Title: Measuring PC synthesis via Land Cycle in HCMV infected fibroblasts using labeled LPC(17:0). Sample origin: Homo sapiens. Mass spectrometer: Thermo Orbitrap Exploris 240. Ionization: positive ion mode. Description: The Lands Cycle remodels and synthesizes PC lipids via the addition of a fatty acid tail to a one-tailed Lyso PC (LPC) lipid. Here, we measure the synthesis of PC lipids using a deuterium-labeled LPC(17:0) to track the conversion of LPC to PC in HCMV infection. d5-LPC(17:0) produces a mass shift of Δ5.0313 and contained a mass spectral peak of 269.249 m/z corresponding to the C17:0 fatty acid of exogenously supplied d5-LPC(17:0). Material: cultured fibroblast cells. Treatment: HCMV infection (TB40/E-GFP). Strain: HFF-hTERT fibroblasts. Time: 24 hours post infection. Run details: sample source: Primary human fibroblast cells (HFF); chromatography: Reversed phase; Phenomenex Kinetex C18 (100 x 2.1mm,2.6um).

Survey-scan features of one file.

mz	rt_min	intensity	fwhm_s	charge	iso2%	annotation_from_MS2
356.2796	1.65	3.2e6	23	1	-	C20H38NO4+
245.0507	1.81	9.1e5	26	-	-
495.1260	1.83	1.8e6	23	-	-
451.2301	1.84	1.0e6	13	-	-
451.0998	1.90	1.7e7	25	1	4
446.1445	1.93	1.9e7	30	1	5
327.1414	1.93	2.4e6	15	-	-
231.0350	1.93	2.0e6	27	-	-
442.3374	1.93	1.7e6	26	-	-
217.0194	1.94	1.2e6	27	-	-
500.3791	1.95	1.7e6	29	-	-	C24H50O9 [M+NH4]+
473.1441	1.98	3.8e6	29	1	6	C24H25O10+
429.1179	1.99	3.8e7	31	1	4
397.2585	1.99	3.2e6	30	1	3
323.1853	1.99	2.4e6	28	1	-	C18H27O5+
419.2404	2.00	1.8e7	18	1	3
267.1226	2.00	8.8e6	30	1	1	C14H19O5+
440.2811	2.00	7.2e6	9	1	4
341.1958	2.00	6.2e6	30	1	4
414.2851	2.00	5.7e6	14	1	5
445.2365	2.00	4.7e6	18	1	4
285.1332	2.00	4.0e6	28	1	-	C14H21O6+
439.2850	2.00	1.9e6	8	-	-
558.4211	2.00	1.0e6	24	-	-
498.3787	2.00	9.4e5	11	1	-
444.2404	2.01	1.2e6	9	-	-
490.1706	2.05	2.0e6	28	-	-
530.2383	2.05	1.9e6	15	-	-
385.0918	2.15	2.7e7	30	-	-
407.0738	2.17	1.4e7	14	1	4
791.1582	2.22	5.5e6	13	1	14
209.1900	2.22	2.0e6	36	1	-	C14H25O+
643.1419	2.24	6.6e6	28	1	-
1028.2298	2.25	1.2e6	9	1	-
387.0977	2.25	1.0e6	26	-	-
402.1184	2.26	2.3e7	31	-	-
621.1583	2.28	6.5e6	28	1	-
386.0952	2.28	6.2e6	30	-	-
1027.2263	2.29	1.9e6	13	-	-
640.1927	2.29	1.4e6	24	-	-
404.1241	2.29	1.1e6	25	-	-
1220.2715	2.30	1.2e6	28	-	-
595.1635	2.33	1.1e8	29	-	-
599.1155	2.33	4.1e7	37	1	7
983.2001	2.33	1.1e7	23	-	-
403.1218	2.33	5.3e6	31	-	-
1172.2925	2.33	2.5e6	30	-	-
657.0745	2.33	2.3e6	36	-	-
616.4626	2.33	1.0e6	24	-	-	C30H66NO11+
639.1899	2.34	5.5e6	30	-	-
1233.2009	2.34	1.6e6	29	-	-
995.3668	2.34	1.4e6	13	-	-
577.1337	2.36	9.2e7	29	1	7
984.2035	2.36	6.1e6	23	1	-
597.1688	2.36	5.0e6	28	-	-
682.2125	2.36	1.1e6	18	1	-
594.1602	2.40	3.4e8	29	-	-
596.1662	2.40	2.6e7	29	-	-
638.1866	2.40	1.5e7	31	-	-
1170.2863	2.40	9.3e6	30	1	-
1219.2686	2.40	1.5e6	28	-	-
1173.2953	2.40	1.1e6	26	-	-
444.1653	2.40	9.2e5	28	-	-
678.2544	2.41	4.9e6	38	1	11
664.2384	2.41	1.1e6	9	-	-
580.1422	2.43	1.2e6	29	-	-
661.0865	2.44	2.1e6	35	-	-
1176.2451	2.51	1.2e7	33	1	-
1234.2042	2.51	1.2e6	28	-	-
616.0930	2.52	1.0e6	40	1	-
1175.2418	2.62	1.6e7	34	-	-
830.2289	2.62	8.4e6	26	1	16
615.0897	2.62	2.9e6	38	-	-
835.1844	2.62	2.1e6	28	-	-
1178.2508	2.62	1.4e6	31	-	-
667.1034	2.65	1.0e6	44	-	-
836.1878	2.76	1.0e6	28	-	-
636.2074	2.76	9.6e5	22	-	-
1022.2713	3.14	1.6e6	30	-	-
636.2078	3.17	9.5e5	33	-	-
786.2031	3.59	1.3e7	40	1	12
791.1584	3.59	5.0e6	41	1	14
979.2484	4.17	3.8e6	17	1	-
983.2004	4.19	3.4e6	18	1	19
978.2451	4.21	6.8e6	21	-	-
1175.2423	4.29	1.3e6	17	1	30
502.2929	4.29	1.2e6	25	1	6
1170.2867	4.30	4.0e6	18	-	-
228.2322	4.31	1.1e6	19	-	-
1171.2901	4.35	2.7e6	17	1	13
315.1743	4.46	2.0e6	15	1	-
497.3433	4.56	1.8e6	16	1	2
1362.3296	4.57	1.2e6	14	1	34
496.3398	4.61	6.7e6	15	-	-	LPC 16:0, C24H50NO7P [M+H]+
269.0995	4.64	1.3e6	12	1	-
522.3554	4.72	5.0e6	19	1	-	LPC 18:1, C26H52NO7P [M+H]+
650.4393	4.92	1.1e6	11	1	9
676.4541	5.01	9.5e5	10	1	-
305.2475	5.01	9.5e5	13	1	-	C20H33O2+
256.2633	5.06	6.2e7	9	1	1
674.4624	5.06	1.5e6	7	1	-
637.3052	5.08	1.4e6	5	1	8
278.2454	5.09	1.7e6	9	1	-
511.5196	5.09	1.5e6	8	-	-
530.4414	5.14	1.8e6	13	1	7
482.3241	5.14	1.5e6	8	1	4
524.3709	5.15	7.4e6	9	1	5	LPC 18:0, C26H54NO7P [M+H]+
369.2999	5.15	1.1e6	12	1	6
313.2737	5.18	3.4e6	7	1	3	C19H37O3+
331.2843	5.18	1.9e6	7	1	2
353.2662	5.19	4.8e6	7	1	2
467.3519	5.22	1.0e6	6	1	7
282.2791	5.23	4.7e6	7	1	-
270.2791	5.24	1.9e6	9	1	-
696.4813	5.36	1.2e6	6	1	9
413.3238	5.36	1.1e6	6	1	3
722.4969	5.43	1.1e6	6	1	9
467.3519	5.44	3.1e6	6	1	6
453.3363	5.44	9.9e5	5	1	-	C30H45O3+
495.3833	5.45	2.3e6	5	1	6	C33H51O3+
339.2870	5.55	1.4e6	6	1	-
284.2946	5.59	7.1e7	5	1	2
567.5821	5.59	1.7e6	4	1	10
306.2768	5.60	1.9e6	5	1	3
692.4860	5.60	1.4e6	6	1	10
407.2937	5.65	1.9e6	6	1	-
365.3026	5.65	1.4e6	5	1	-
381.2975	5.66	3.0e7	6	1	3
341.3050	5.66	2.8e7	5	1	3	C21H41O3+
359.3156	5.66	2.5e7	5	1	3
739.6057	5.66	6.0e6	4	1	13
402.3383	5.66	3.8e6	5	1	4
742.6366	5.66	3.6e6	4	1	14
376.3422	5.66	3.5e6	4	1	3
826.7304	5.66	2.5e6	4	1	16
747.5918	5.66	2.1e6	4	1	11
460.4359	5.66	1.7e6	5	1	-
285.2788	5.66	1.7e6	5	1	-	C18H37O2+
267.2682	5.66	1.4e6	4	1	-
765.6024	5.66	1.2e6	4	1	12
401.3421	5.66	1.1e6	5	-	-
718.5018	5.66	1.1e6	6	1	-
486.4321	5.66	9.8e5	5	1	-
401.3415	5.79	2.9e6	4	1	4
495.3832	5.89	1.2e6	4	1	-	C33H51O3+
391.2842	5.92	4.9e7	5	1	4
492.4045	5.92	2.3e7	5	1	6
413.2662	5.92	1.0e7	5	1	4
478.3890	5.92	4.7e6	5	1	6
279.1590	5.92	3.2e6	4	1	1
803.5431	5.92	2.9e6	4	1	16
450.3577	5.92	2.7e6	5	1	3
798.5883	5.92	1.4e6	4	1	13
464.3733	5.92	1.1e6	4	1	-
371.3156	5.95	8.9e6	4	1	2
472.4359	5.95	2.8e6	4	1	3
367.3183	5.97	1.2e6	4	1	-
1153.7198	6.01	6.1e6	4	1	26
1175.7017	6.01	3.2e6	4	1	26
312.3261	6.03	1.8e6	6	1	-
338.3416	6.08	4.6e7	4	1	3	C22H44NO+
360.3237	6.08	3.6e6	4	1	3
675.6761	6.08	3.3e6	3	1	12
439.4622	6.08	2.4e6	5	1	5
321.3152	6.08	1.5e6	4	1	3	C22H41O+
558.4726	6.12	7.8e6	6	1	7
397.3313	6.12	4.2e6	6	1	4
563.4280	6.12	2.9e6	6	1	7
776.5799	6.12	1.9e6	7	1	11
369.2999	6.12	1.7e6	7	1	4
642.5666	6.14	5.4e6	6	1	11
628.5510	6.15	1.0e6	6	1	9
1249.7390	6.23	1.4e6	4	1	25
1227.7570	6.23	1.3e6	4	1	28
838.5593	6.26	1.7e6	7	1	-
843.5150	6.26	1.0e6	7	1	-
419.3157	6.27	1.4e6	20	1	4
762.6244	6.36	1.7e6	5	1	15
675.5436	6.37	1.2e7	6	1	9	C37H75N2O6P [M+H]+
876.5596	6.37	1.3e6	4	1	-
697.5256	6.37	1.2e6	6	1	-	C37H75N2NaO6P+
1024.6776	6.38	7.5e6	4	1	20
1046.6596	6.38	4.8e6	4	1	19
902.5753	6.46	4.0e6	5	1	16	C47H85NO13P+
907.5305	6.46	2.3e6	5	1	16	C47H81O13P [M+Na]+
702.5075	6.46	1.5e6	11	1	12	C38H72NO8P [M+H]+
340.3574	6.46	1.5e6	5	1	3	C22H46NO+
625.5190	6.46	1.2e6	5	1	9	C41H69O4+
885.5488	6.46	9.9e5	6	1	15	C47H81O13P [M+H]+
678.5068	6.49	1.5e7	8	1	9	C36H73NO8P+
701.5591	6.50	1.1e7	7	1	11	SM 34:2;O2, C39H77N2O6P [M+H]+
797.5302	6.50	2.4e6	6	1	14	C42H79NaO10P+
792.5750	6.50	2.2e6	5	1	13
775.5472	6.50	1.4e6	5	1	12
339.2894	6.50	1.3e6	6	1	-
723.5410	6.50	1.3e6	7	1	11
677.5595	6.53	2.2e6	8	-	-
366.3731	6.53	1.2e6	4	1	-	C24H48NO+
862.6250	6.55	3.2e6	4	1	15	Hex2Cer 34:1;O2, C46H87NO13 [M+H]+
884.6068	6.55	2.3e6	4	1	17
240.2686	6.55	9.5e5	4	1	-
719.5696	6.57	3.4e6	6	1	12
689.5592	6.59	9.1e6	6	1	10
704.5224	6.60	3.8e7	11	1	11
728.5228	6.60	2.5e6	15	1	-	PC 32:3, C40H74NO8P [M+H]+
726.5046	6.60	1.6e6	10	1	-	C38H74NNaO8P+
854.5754	6.61	2.0e6	5	1	15
859.5307	6.61	1.7e6	6	1	-	C43H81O13P [M+Na]+
878.5753	6.61	1.2e6	6	1	-
837.5486	6.61	1.1e6	5	1	13	C43H81O13P [M+H]+
429.3727	6.62	2.5e6	4	1	5	C29H49O2+
577.5190	6.62	1.6e6	6	1	10	C37H69O4+
778.5381	6.66	2.0e6	13	1	-	PC 36:6, C44H76NO8P [M+H]+
462.1465	6.71	3.1e7	5	1	22
445.1200	6.71	1.3e7	5	1	22
692.5225	6.71	1.2e7	8	1	10
603.5347	6.71	2.5e6	6	1	-	C39H71O4+
429.0887	6.72	2.1e7	4	1	22
359.0285	6.72	8.0e6	5	1	16
880.5909	6.72	5.2e6	6	1	15
885.5462	6.72	2.8e6	6	1	-	C45H83O13P [M+Na]+
755.5415	6.72	2.4e6	9	-	-
341.0178	6.72	2.2e6	5	-	-
863.5646	6.72	1.8e6	6	1	22	C45H83O13P [M+H]+
373.0442	6.72	1.5e6	5	1	18
716.5227	6.72	1.2e6	16	-	-
537.5352	6.72	1.2e6	6	1	-
752.5205	6.73	1.7e6	9	1	-
226.2530	6.74	1.1e6	4	-	-	C15H32N+
730.5379	6.75	5.2e7	15	1	-	PC 32:2, C40H76NO8P [M+H]+
754.5383	6.75	4.7e6	9	-	-
928.5909	6.75	1.8e6	4	1	-	PI 40:6, C49H83O13P [M+NH4]+
691.5743	6.75	1.5e6	5	1	-
750.5639	6.75	1.2e6	6	-	-
531.4076	6.75	1.1e6	4	1	-	C30H59O5S+
721.5853	6.75	9.9e5	6	-	-
904.5905	6.76	1.4e7	6	1	-
909.5462	6.76	4.8e6	6	1	-
764.6396	6.76	3.5e6	6	1	13
804.5532	6.76	3.0e6	9	1	-	C46H78NO8P [M+H]+
664.5268	6.76	1.1e6	8	-	-	C36H75NO7P+
887.5636	6.77	3.8e6	6	1	-
600.5200	6.77	1.0e6	11	-	-
369.2999	6.78	4.1e6	11	-	-	C22H41O4+
703.5745	6.79	5.0e8	7	1	11
530.4414	6.79	7.4e6	10	-	-
627.5343	6.79	4.5e6	6	1	-
729.5703	6.79	2.8e6	7	-	-
742.5379	6.79	1.4e6	9	-	-	C41H77NO8P+
725.5565	6.80	2.8e7	8	1	10
718.5378	6.80	2.8e7	10	1	12
1406.1425	6.80	2.2e6	4	1	37
793.5422	6.80	1.3e6	7	-	-
741.5270	6.80	1.1e6	8	-	-
726.0588	6.80	1.0e6	6	-	-
700.5717	6.81	2.9e6	4	1	-	HexCer 34:1;O2, C40H77NO8 [M+H]+
615.5380	6.81	2.1e6	10	-	-
722.5512	6.81	2.1e6	5	1	-
787.5276	6.81	9.3e5	6	-	-
776.5801	6.82	2.1e6	7	1	-
1261.8138	6.83	1.3e6	5	1	40
740.5206	6.83	1.1e6	13	-	-
370.3034	6.83	1.0e6	9	-	-
892.5910	6.83	9.7e5	4	1	-	C46H87NO13P+
762.5280	6.84	3.7e6	16	1	-	PS 34:1, C40H76NO10P [M+H]+
531.4446	6.84	2.3e6	10	-	-
614.5353	6.85	4.1e6	11	-	-
930.6067	6.86	1.6e6	6	1	18	PI 40:5, C49H85O13P [M+NH4]+
535.3968	6.87	1.2e6	8	-	-
738.5068	6.89	1.7e6	6	1	-	C41H73NO8P+
784.5098	6.90	1.2e6	14	-	-
792.5533	6.90	9.9e5	11	-	-
780.5536	6.91	2.0e7	9	1	-	C44H78NO8P [M+H]+
728.5201	6.91	6.4e6	8	1	-
706.5379	6.92	1.5e8	8	1	10
510.4878	6.92	1.4e6	4	1	-
802.5360	6.92	9.1e5	11	1	-
492.4773	6.93	3.4e6	4	1	9	Cer 32:1;O2, C32H63NO3 [M+H-H2O]+
729.5911	6.94	6.8e6	7	1	-
768.5539	6.94	3.2e6	9	1	-
736.5864	6.94	1.6e6	6	1	-
744.5534	6.97	1.6e7	12	1	-
397.3312	6.97	3.2e6	7	1	-	C24H45O4+
628.5508	6.97	1.2e6	7	-	-
642.5666	6.97	9.6e5	12	1	-
705.5905	6.98	6.5e7	7	1	10
756.5537	6.98	2.4e7	12	1	-
586.5040	6.98	1.2e7	6	1	9
670.5979	6.98	8.6e6	6	1	10
727.5724	6.98	5.7e6	6	1	-
425.3625	6.98	3.5e6	5	1	-	C26H49O4+
837.5471	6.98	2.2e6	19	-	-
591.4595	6.98	2.1e6	6	1	-
789.5466	6.98	1.6e6	18	-	-
656.5828	6.98	1.6e6	6	1	-
858.5255	6.98	1.1e6	9	-	-	C46H78NO10P [M+Na]+
712.4881	6.99	1.4e6	5	1	-
690.5068	7.00	7.1e6	8	1	-
755.5390	7.01	7.0e6	8	-	-
810.5257	7.01	1.1e6	15	-	-
822.5239	7.03	1.5e6	7	1	-
754.5355	7.04	1.6e7	8	-	-
240.2686	7.04	7.2e6	3	1	-	C16H34N+
743.5442	7.04	1.1e6	6	-	-
732.5534	7.05	6.2e8	10	1	11
717.5905	7.05	1.2e7	6	1	9	C40H81N2O6P [M+H]+
911.5621	7.05	4.9e6	4	1	19
1464.0995	7.05	3.7e6	3	1	44
887.5603	7.05	1.4e6	4	1	-	C45H85O13P [M+Na]+
906.6064	7.06	2.5e7	4	1	17	PI 38:3, C47H85O13P [M+NH4]+
518.4930	7.06	6.1e6	4	1	9	C34H64NO2+
629.5500	7.07	8.4e6	4	1	9
889.5798	7.07	7.4e6	4	1	19
882.6061	7.07	5.7e6	4	1	16
836.5435	7.07	4.5e6	19	-	-	PS 40:6, C46H78NO10P [M+H]+
788.5438	7.07	3.8e6	17	-	-	PS 36:2, C42H78NO10P [M+H]+
605.5499	7.07	2.9e6	5	1	-	C39H73O4+
536.5034	7.07	2.8e6	4	-	-
865.5793	7.07	2.6e6	4	1	-	C45H85O13P [M+H]+
1466.9090	7.07	1.7e6	5	1	51
1483.9355	7.07	1.1e6	4	1	45
736.5645	7.08	1.9e6	7	-	-
1237.8136	7.10	3.4e6	6	1	37
794.5691	7.10	3.3e6	11	1	-	C45H81NO8P+
436.2693	7.10	9.5e5	5	-	-
1259.7958	7.10	9.3e5	4	1	-
764.5221	7.11	2.3e7	5	1	14	C43H75NO8P+
786.5027	7.11	1.7e6	5	1	-
369.3517	7.11	1.6e6	5	-	-
738.5048	7.11	1.4e6	8	1	-	C39H74NNaO8P+
865.7025	7.11	1.2e6	2	-	-
828.5509	7.13	1.1e6	6	1	-
435.3257	7.14	5.5e7	4	1	5
806.5692	7.14	4.6e7	6	1	-
716.5225	7.14	1.6e7	7	1	-	C39H75NO8P+
932.6217	7.14	1.7e6	5	1	-	PI 40:4, C49H87O13P [M+NH4]+
758.5691	7.15	3.4e8	10	1	12	PC 34:2, C42H80NO8P [M+H]+
720.5538	7.15	4.9e7	7	1	11
740.5222	7.15	2.4e7	4	1	-	C41H75NO8P+
1263.8298	7.15	2.0e7	4	1	32
722.5121	7.15	1.5e7	4	1	13	C41H73NO7P+
814.5589	7.15	5.5e6	9	1	-
838.5590	7.15	4.3e6	8	1	-
1285.8115	7.15	2.9e6	5	1	41
776.5440	7.15	1.5e6	11	-	-	PS 35:1, C41H78NO10P [M+H]+
537.5071	7.15	1.5e6	3	-	-
1490.1166	7.15	1.1e6	6	1	48
782.5691	7.16	1.1e8	9	1	-
805.5542	7.16	1.6e6	7	-	-
762.5029	7.16	1.5e6	5	-	-	C41H74NNaO8P+
631.5660	7.16	1.3e6	6	-	-
744.4940	7.16	1.1e6	6	1	-
908.6212	7.17	2.9e6	6	1	15	PI 38:2, C47H87O13P [M+NH4]+
266.2842	7.18	3.8e6	4	1	-	C18H36N+
506.4929	7.18	2.5e6	5	-	-	C33H64NO2+
920.6216	7.18	1.4e6	6	1	-	PI 39:3, C48H87O13P [M+NH4]+
524.5037	7.18	1.2e6	4	-	-
804.5508	7.19	2.8e6	9	-	-
764.5582	7.19	1.3e6	9	-	-
790.5369	7.23	6.6e6	4	1	-
690.5433	7.23	3.6e6	9	1	-	C38H77NO7P+
832.5847	7.24	1.8e7	7	1	-	C48H82NO8P [M+H]+
770.5693	7.24	5.7e6	18	1	-	C43H80NO8P [M+H]+
704.5228	7.24	2.6e6	7	1	-
719.6061	7.24	2.3e6	6	1	-	C40H84N2O6P+
766.5380	7.27	1.9e7	6	1	-
788.5184	7.27	2.3e6	8	1	-
746.5692	7.28	1.3e8	9	1	12
808.5848	7.28	7.9e7	10	1	-
536.1651	7.28	3.4e7	4	1	31
790.5591	7.28	2.2e7	12	1	-
503.1074	7.28	5.5e6	4	1	31
692.5587	7.28	3.9e6	9	1	17
519.1386	7.28	3.7e6	4	1	27
299.0617	7.28	1.4e6	4	-	-
731.6061	7.30	3.3e7	6	1	12	C41H84N2O6P+
812.5422	7.30	5.0e6	12	-	-
831.5697	7.30	1.1e6	11	-	-
834.5248	7.30	1.0e6	10	-	-
742.5380	7.31	3.9e6	10	1	-	C41H77NO8P+
813.5456	7.33	2.5e6	12	-	-
830.5667	7.33	2.4e6	11	-	-
784.5848	7.34	9.5e7	15	-	-
730.5381	7.34	3.7e6	8	-	-	C40H77NO8P+
792.5622	7.34	3.5e6	12	-	-
778.5366	7.34	2.0e6	4	-	-
753.5881	7.34	1.7e6	7	-	-	C41H83N2O6P [M+Na]+
674.5120	7.34	1.5e6	7	-	-
1106.7556	7.34	1.0e6	7	1	-
858.6000	7.34	9.8e5	8	-	-
502.2925	7.35	1.1e6	4	1	-
785.5882	7.37	4.8e7	15	-	-
558.4726	7.37	2.3e7	7	1	8
642.5665	7.37	1.2e7	6	1	11
397.3313	7.37	9.6e6	7	1	4	C24H45O4+
369.2999	7.37	4.4e6	7	1	-	C22H41O4+
717.5624	7.37	3.2e6	10	-	-
563.4281	7.37	3.1e6	6	1	-
628.5511	7.37	2.4e6	6	1	-
793.5592	7.37	1.8e6	7	-	-
